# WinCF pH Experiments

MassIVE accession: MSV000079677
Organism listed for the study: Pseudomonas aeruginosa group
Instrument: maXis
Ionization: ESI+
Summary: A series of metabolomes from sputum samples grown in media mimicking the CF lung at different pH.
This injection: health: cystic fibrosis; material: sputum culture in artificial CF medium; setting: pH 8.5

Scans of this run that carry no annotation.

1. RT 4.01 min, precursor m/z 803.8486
{"peaks": [[217.1253, 14], [229.1560, 100], [230.1562, 49], [279.1343, 19], [329.2324, 13], [372.2051, 13], [407.2232, 12], [480.0242, 14], [544.2950, 14], [559.2269, 12], [662.8716, 13], [679.0441, 12], [690.2735, 14], [704.1088, 14]]}

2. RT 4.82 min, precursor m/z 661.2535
{"peaks": [[131.0816, 13], [212.0992, 13], [247.0509, 18], [330.8214, 12], [331.1896, 14], [400.9818, 19], [415.0709, 15], [437.1937, 100], [437.8640, 13], [438.1963, 44], [439.1919, 18], [535.6023, 13], [602.8705, 13], [652.7722, 12]]}

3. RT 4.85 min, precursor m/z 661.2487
{"peaks": [[119.0883, 12], [138.0518, 10], [164.9160, 12], [209.0960, 12], [238.1557, 13], [358.6550, 14], [409.1829, 10], [413.2784, 10], [430.2889, 11], [437.1944, 100], [438.1923, 23], [441.3061, 10], [484.7390, 11], [529.0417, 12]]}

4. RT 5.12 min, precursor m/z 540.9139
{"peaks": [[132.9910, 13], [152.9975, 18], [181.0641, 14], [200.9521, 18], [210.0668, 34], [266.1528, 14], [352.9492, 55], [354.9463, 100], [355.9459, 23], [379.0342, 94], [380.0355, 21], [381.0281, 64], [538.9169, 13], [540.9141, 68]]}

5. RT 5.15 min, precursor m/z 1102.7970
{"peaks": [[352.9448, 12], [538.9180, 23], [539.9372, 12], [540.9103, 51], [541.9171, 20], [542.9117, 69], [543.9147, 12], [560.9028, 47], [561.9016, 39], [562.8972, 100], [563.9014, 21], [564.8931, 44], [565.8969, 19], [580.9005, 11]]}

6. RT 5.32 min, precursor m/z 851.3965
{"peaks": [[185.0797, 16], [197.1252, 13], [251.0945, 13], [437.1946, 100], [437.2816, 19], [438.2004, 29], [481.1745, 13], [494.7733, 13], [533.2446, 14], [582.2097, 14], [592.9450, 13], [615.3704, 14], [632.2651, 13], [725.8042, 17]]}

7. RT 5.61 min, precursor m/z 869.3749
{"peaks": [[133.0920, 11], [137.0750, 11], [149.1335, 11], [205.1000, 12], [284.8782, 10], [286.1546, 14], [302.8166, 13], [437.1929, 100], [438.1940, 46], [453.1652, 26], [453.2279, 10], [455.1631, 42], [465.3311, 12], [735.2659, 11]]}

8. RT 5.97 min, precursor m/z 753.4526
{"peaks": [[195.1402, 21], [204.0875, 16], [263.1678, 19], [297.1630, 16], [335.1739, 16], [337.2332, 18], [339.2477, 21], [435.1889, 15], [437.1922, 100], [437.2481, 19], [438.1945, 24], [438.2754, 18], [453.1603, 15], [633.1898, 17]]}

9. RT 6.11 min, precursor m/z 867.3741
{"peaks": [[104.1051, 8], [126.0621, 7], [171.8390, 7], [309.1833, 8], [329.2037, 7], [437.1958, 21], [438.2027, 9], [451.0836, 7], [453.1687, 100], [454.1669, 36], [454.3112, 11], [455.1713, 20], [559.3164, 7], [603.5280, 10]]}

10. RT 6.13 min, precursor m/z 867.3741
{"peaks": [[80.9217, 7], [86.0966, 6], [437.1944, 22], [438.2084, 6], [452.9242, 6], [453.1674, 100], [453.2216, 11], [454.1710, 26], [455.1732, 39], [456.1632, 6], [537.0849, 6], [603.5360, 6], [605.5408, 8], [770.9894, 6]]}

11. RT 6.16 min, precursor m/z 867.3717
{"peaks": [[313.2724, 2], [356.7644, 1], [366.1328, 2], [371.4273, 2], [437.1952, 7], [438.2063, 2], [452.1503, 2], [452.3321, 2], [453.1686, 100], [453.2349, 3], [454.1725, 24], [455.1702, 14], [456.1731, 3], [680.1536, 2]]}

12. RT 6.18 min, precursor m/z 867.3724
{"peaks": [[137.1332, 2], [166.9159, 2], [247.1071, 2], [248.1488, 2], [339.1748, 2], [432.4569, 2], [437.1927, 4], [438.1930, 2], [451.2579, 2], [452.9325, 2], [453.1678, 100], [454.1720, 22], [455.1643, 11], [456.1724, 4]]}

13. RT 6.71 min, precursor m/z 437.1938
{"peaks": [[86.0909, 10], [177.1586, 9], [208.1026, 10], [229.0898, 9], [259.0922, 9], [266.2824, 19], [273.2561, 9], [279.0334, 9], [299.1263, 8], [303.1178, 26], [313.2015, 9], [339.2842, 12], [357.8535, 11], [437.1941, 100]]}

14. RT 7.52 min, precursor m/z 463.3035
{"peaks": [[111.0370, 11], [112.0454, 9], [119.0459, 10], [165.1614, 10], [185.1068, 11], [201.1592, 10], [210.0517, 12], [263.2069, 13], [264.1914, 9], [294.3182, 14], [301.1378, 17], [337.1563, 16], [419.1836, 10], [463.3019, 100]]}

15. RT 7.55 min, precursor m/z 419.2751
{"peaks": [[91.0521, 14], [112.0478, 13], [117.0687, 13], [124.9966, 13], [125.0976, 14], [139.0722, 12], [147.1134, 23], [196.0885, 17], [213.1659, 12], [223.0647, 13], [293.1357, 18], [359.2542, 13], [362.2557, 12], [419.2782, 100]]}

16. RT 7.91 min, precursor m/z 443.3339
{"peaks": [[86.0929, 10], [96.0897, 9], [115.0685, 9], [142.9481, 15], [151.1577, 9], [161.1270, 8], [198.1594, 12], [203.1801, 8], [226.2288, 13], [297.2937, 9], [361.3409, 11], [366.3174, 9], [402.3804, 9], [443.3350, 100]]}

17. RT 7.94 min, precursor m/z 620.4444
{"peaks": [[168.0684, 9], [264.2666, 14], [265.2672, 14], [283.2131, 10], [291.1154, 16], [291.2327, 13], [319.2546, 9], [321.2406, 100], [322.2409, 20], [339.1929, 9], [341.3821, 9], [537.2642, 10], [560.5026, 17], [620.4466, 60]]}

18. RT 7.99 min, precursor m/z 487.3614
{"peaks": [[117.0149, 7], [119.0883, 16], [146.1024, 8], [165.0259, 7], [179.0875, 9], [181.1203, 9], [229.0046, 9], [255.2950, 7], [271.9763, 7], [287.2450, 8], [301.1459, 7], [306.2750, 9], [415.3907, 9], [487.3594, 100]]}

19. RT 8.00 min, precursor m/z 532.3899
{"peaks": [[98.9834, 7], [108.0379, 7], [109.1005, 7], [159.0795, 6], [168.0710, 6], [184.0716, 8], [211.0843, 7], [225.1149, 7], [264.2690, 15], [298.1133, 7], [323.7230, 7], [392.9698, 7], [449.6514, 6], [532.3923, 100]]}

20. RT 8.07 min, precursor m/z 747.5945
{"peaks": [[86.0921, 5], [123.1166, 7], [124.9975, 5], [184.0720, 100], [185.0734, 6], [264.2636, 7], [311.3226, 5], [340.3619, 4], [495.5654, 5], [603.5348, 10], [604.5375, 8], [605.5478, 27], [606.5461, 11], [607.5521, 5]]}

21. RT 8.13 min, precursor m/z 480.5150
{"peaks": [[84.0794, 11], [133.0839, 12], [143.0833, 12], [166.1179, 11], [177.1216, 10], [184.0748, 11], [221.1844, 12], [226.2570, 23], [230.1228, 10], [283.1720, 11], [299.2740, 11], [393.2687, 11], [465.3502, 16], [480.5129, 100]]}

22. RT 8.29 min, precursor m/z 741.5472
{"peaks": [[184.0727, 100], [185.0818, 20], [265.2491, 20], [339.2845, 19], [558.4843, 43], [558.5204, 26], [559.4886, 20], [599.5011, 40], [600.5183, 34], [603.5356, 69], [604.5441, 29], [682.4779, 73], [683.4844, 29], [741.5560, 59]]}

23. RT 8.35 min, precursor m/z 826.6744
{"peaks": [[184.0729, 100], [185.0702, 10], [186.0750, 8], [204.0829, 14], [264.2656, 20], [264.3060, 6], [290.0953, 6], [366.1407, 7], [616.6057, 6], [628.6026, 12], [629.6021, 8], [646.6117, 10], [647.6198, 8], [648.6229, 6]]}

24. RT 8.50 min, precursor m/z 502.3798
{"peaks": [[86.0930, 15], [95.0850, 19], [213.0326, 22], [219.1043, 16], [222.0121, 15], [235.1624, 15], [265.2492, 15], [383.1378, 15], [386.2646, 16], [393.3721, 22], [415.3265, 16], [419.3264, 17], [499.2766, 18], [502.3786, 100]]}

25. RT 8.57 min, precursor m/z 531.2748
{"peaks": [[106.1105, 15], [119.0841, 100], [120.0854, 13], [177.1245, 13], [184.0803, 13], [185.1014, 17], [208.1229, 14], [227.1925, 14], [240.1141, 14], [264.2657, 12], [277.0185, 12], [284.2679, 12], [516.3647, 13], [529.4281, 12]]}

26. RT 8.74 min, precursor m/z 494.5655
{"peaks": [[58.0158, 5], [81.0629, 6], [121.0640, 6], [140.0674, 5], [165.0846, 7], [177.0106, 7], [189.1200, 5], [209.1162, 5], [213.0555, 5], [242.2502, 6], [269.3045, 6], [325.2302, 5], [394.4288, 6], [494.5654, 100]]}

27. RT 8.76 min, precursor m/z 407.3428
{"peaks": [[108.0833, 4], [109.1067, 6], [125.0019, 5], [149.0237, 6], [184.0715, 25], [264.2726, 18], [329.0774, 4], [342.2825, 5], [359.2952, 6], [369.3880, 4], [391.3269, 5], [405.2976, 9], [405.3380, 5], [407.3416, 100]]}

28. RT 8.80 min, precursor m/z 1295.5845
{"peaks": [[331.7656, 14], [637.3054, 100], [638.3075, 53], [639.3128, 24], [654.3288, 97], [655.3353, 69], [656.3307, 33], [659.2906, 82], [660.2881, 52], [660.4501, 21], [975.4967, 13], [977.4665, 14], [977.9321, 37], [1295.5748, 54]]}

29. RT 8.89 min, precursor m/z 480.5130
{"peaks": [[85.0960, 5], [118.0839, 5], [136.0750, 5], [184.0751, 6], [228.2352, 6], [230.2468, 9], [248.1268, 6], [255.2853, 6], [256.2656, 16], [258.2804, 7], [282.3116, 9], [464.5206, 7], [465.5172, 6], [480.5127, 100]]}

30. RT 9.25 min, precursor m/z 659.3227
{"peaks": [[142.0273, 10], [144.0632, 10], [194.1282, 10], [205.0971, 11], [252.2568, 12], [264.2709, 11], [292.2970, 10], [411.3130, 10], [502.4972, 10], [520.5079, 13], [561.9520, 10], [639.3560, 16], [641.4705, 11], [659.3239, 100]]}

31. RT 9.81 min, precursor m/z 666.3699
{"peaks": [[215.1459, 8], [243.1709, 11], [279.1123, 13], [283.2644, 8], [311.2945, 10], [335.1779, 23], [433.1498, 16], [453.1198, 9], [509.1869, 40], [510.1912, 12], [565.2479, 10], [621.3105, 100], [622.3144, 46], [623.3114, 9]]}

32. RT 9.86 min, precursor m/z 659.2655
{"peaks": [[159.0795, 16], [215.1451, 16], [241.1936, 29], [271.2047, 34], [279.1108, 42], [335.1771, 28], [453.1180, 30], [509.1863, 100], [565.2519, 50], [566.2463, 22], [621.3113, 61], [622.3120, 16], [657.5637, 20], [659.2626, 24]]}

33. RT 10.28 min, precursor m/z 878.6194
{"peaks": [[184.0718, 32], [185.0744, 16], [264.2669, 41], [305.9813, 26], [495.5673, 14], [506.4859, 23], [518.4935, 33], [519.4965, 13], [520.4928, 12], [520.5298, 12], [536.5031, 100], [537.5061, 24], [659.5956, 13], [698.5557, 20]]}

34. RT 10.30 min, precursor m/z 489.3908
{"peaks": [[91.0028, 26], [95.0675, 29], [124.0865, 36], [125.1309, 28], [132.1053, 32], [153.1266, 30], [166.1284, 26], [174.0532, 27], [210.0488, 28], [253.0957, 26], [443.3748, 28], [471.3666, 26], [487.4057, 64], [489.3862, 100]]}

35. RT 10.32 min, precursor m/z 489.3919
{"peaks": [[123.1110, 31], [169.1007, 31], [205.1880, 32], [227.2162, 43], [239.1691, 29], [270.2354, 29], [430.3919, 31], [443.3792, 37], [445.3673, 34], [471.4307, 29], [487.3847, 46], [487.4238, 81], [487.4972, 48], [489.3919, 100]]}

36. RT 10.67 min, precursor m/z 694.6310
{"peaks": [[132.0988, 17], [133.0969, 21], [151.1090, 16], [184.0779, 59], [185.1152, 16], [211.1511, 16], [252.2714, 16], [303.2185, 15], [311.2934, 57], [427.3469, 19], [551.5239, 17], [593.5273, 16], [630.5977, 15], [694.6274, 100]]}

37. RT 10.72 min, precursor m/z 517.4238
{"peaks": [[101.0730, 51], [124.0836, 53], [139.0698, 55], [143.0669, 44], [233.1182, 52], [251.1640, 43], [259.1719, 51], [301.1551, 45], [317.2004, 49], [382.3986, 44], [460.4002, 46], [514.5364, 50], [515.2614, 72], [515.4453, 100]]}

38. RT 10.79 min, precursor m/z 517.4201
{"peaks": [[81.0647, 53], [103.0389, 44], [107.0853, 45], [124.0830, 100], [133.1034, 44], [151.1062, 43], [151.1453, 43], [152.1441, 44], [177.0926, 52], [323.3938, 44], [469.3976, 64], [515.2809, 57], [515.3623, 60], [515.5273, 66]]}

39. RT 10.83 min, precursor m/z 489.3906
{"peaks": [[95.0809, 30], [124.0848, 42], [150.1011, 28], [181.1470, 33], [207.0716, 32], [239.1169, 28], [297.2590, 28], [405.3264, 40], [443.3841, 39], [486.4007, 33], [486.5005, 36], [487.3505, 37], [487.4130, 57], [489.3914, 100]]}

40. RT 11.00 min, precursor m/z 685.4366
{"peaks": [[126.1047, 13], [132.0968, 12], [176.0706, 12], [176.1155, 16], [179.0878, 16], [311.2957, 24], [443.3806, 12], [482.5236, 19], [578.2556, 13], [592.1572, 13], [609.4880, 14], [682.6448, 13], [683.6024, 13], [685.4322, 100]]}

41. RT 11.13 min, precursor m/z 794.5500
{"peaks": [[130.0952, 28], [130.1567, 35], [132.1001, 42], [135.0903, 27], [184.0733, 79], [253.1499, 15], [341.1992, 16], [551.3290, 25], [552.3320, 30], [607.3912, 37], [608.3868, 18], [651.5320, 17], [663.4501, 100], [664.4477, 40]]}

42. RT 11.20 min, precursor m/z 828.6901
{"peaks": [[165.1094, 40], [166.0951, 56], [170.0975, 11], [184.0713, 100], [264.2685, 35], [265.2813, 13], [384.3781, 14], [630.6186, 34], [631.6187, 19], [632.6176, 11], [648.6318, 30], [649.6301, 12], [687.6266, 12], [810.6865, 16]]}

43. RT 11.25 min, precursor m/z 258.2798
{"peaks": [[93.0529, 11], [104.0458, 12], [105.0730, 12], [106.0554, 13], [130.0677, 14], [136.9706, 11], [146.0579, 24], [147.0662, 16], [148.0821, 11], [175.0617, 100], [176.0666, 21], [188.0689, 20], [214.1018, 11], [215.1357, 15]]}

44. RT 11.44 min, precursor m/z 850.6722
{"peaks": [[104.1052, 18], [119.0863, 18], [132.1078, 19], [162.9058, 17], [185.0772, 17], [284.0068, 16], [575.5341, 15], [576.4982, 15], [601.5150, 15], [715.5595, 17], [792.5718, 15], [794.5697, 17], [847.5455, 19], [850.6736, 100]]}

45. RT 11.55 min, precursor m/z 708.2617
{"peaks": [[339.2921, 19], [566.5569, 11], [663.4412, 20], [664.4487, 14], [667.2369, 100], [668.2390, 20], [669.2375, 29], [670.2384, 27], [671.2455, 11], [685.2787, 16], [705.5913, 11], [706.4755, 11], [706.5635, 12], [708.2579, 39]]}

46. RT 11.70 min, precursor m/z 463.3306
{"peaks": [[95.0847, 55], [118.0795, 51], [120.0991, 54], [123.0801, 58], [124.0856, 45], [195.0680, 56], [224.0927, 46], [251.0769, 93], [252.0881, 66], [289.1344, 48], [333.2004, 77], [351.2133, 100], [461.3235, 58], [463.3352, 74]]}

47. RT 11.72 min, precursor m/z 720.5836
{"peaks": [[163.1188, 8], [184.0725, 100], [186.0817, 10], [195.0183, 8], [208.0943, 7], [268.2716, 7], [286.3093, 7], [447.2519, 8], [577.5072, 10], [578.5197, 7], [579.5415, 18], [717.5437, 9], [718.6783, 8], [720.5867, 10]]}

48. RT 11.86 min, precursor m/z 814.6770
{"peaks": [[129.8760, 11], [184.0726, 100], [185.0779, 13], [247.2480, 11], [250.2483, 10], [252.2647, 13], [264.2689, 38], [265.2671, 18], [604.6014, 12], [616.6039, 43], [617.6005, 15], [634.6157, 22], [635.6140, 14], [751.5366, 13]]}

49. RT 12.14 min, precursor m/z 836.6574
{"peaks": [[118.0603, 16], [184.0738, 56], [185.0773, 20], [218.1521, 13], [226.1812, 13], [227.2018, 26], [239.0928, 13], [302.0806, 18], [330.2184, 16], [395.1998, 15], [534.4443, 13], [588.5447, 15], [834.5956, 17], [836.6628, 100]]}

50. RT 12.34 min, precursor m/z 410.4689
{"peaks": [[86.0946, 14], [95.0828, 12], [101.0668, 12], [102.1288, 13], [149.0192, 18], [158.1504, 20], [165.1330, 15], [184.0733, 12], [259.2067, 11], [303.2763, 14], [393.2962, 12], [393.3790, 11], [408.4177, 12], [410.4722, 100]]}

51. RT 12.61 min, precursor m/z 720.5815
{"peaks": [[99.1159, 12], [156.1356, 13], [184.0718, 100], [184.1042, 12], [207.0974, 11], [223.0793, 11], [291.2307, 13], [298.2813, 11], [308.1180, 11], [483.5188, 11], [577.5185, 49], [578.5272, 37], [579.5278, 23], [605.5564, 12]]}

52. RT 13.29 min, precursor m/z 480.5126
{"peaks": [[53.9834, 9], [124.0835, 9], [152.9912, 10], [184.0734, 18], [185.0851, 9], [221.9793, 8], [235.0524, 9], [254.2800, 13], [278.1346, 10], [284.2947, 12], [332.0301, 10], [394.1251, 9], [421.1066, 8], [480.5120, 100]]}

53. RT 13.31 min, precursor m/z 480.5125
{"peaks": [[88.0722, 13], [97.0253, 14], [193.0523, 13], [198.0474, 13], [228.2365, 13], [239.9970, 16], [240.2804, 14], [254.2833, 25], [256.2621, 15], [289.1585, 17], [346.9617, 14], [352.3588, 13], [464.5165, 27], [480.5148, 100]]}
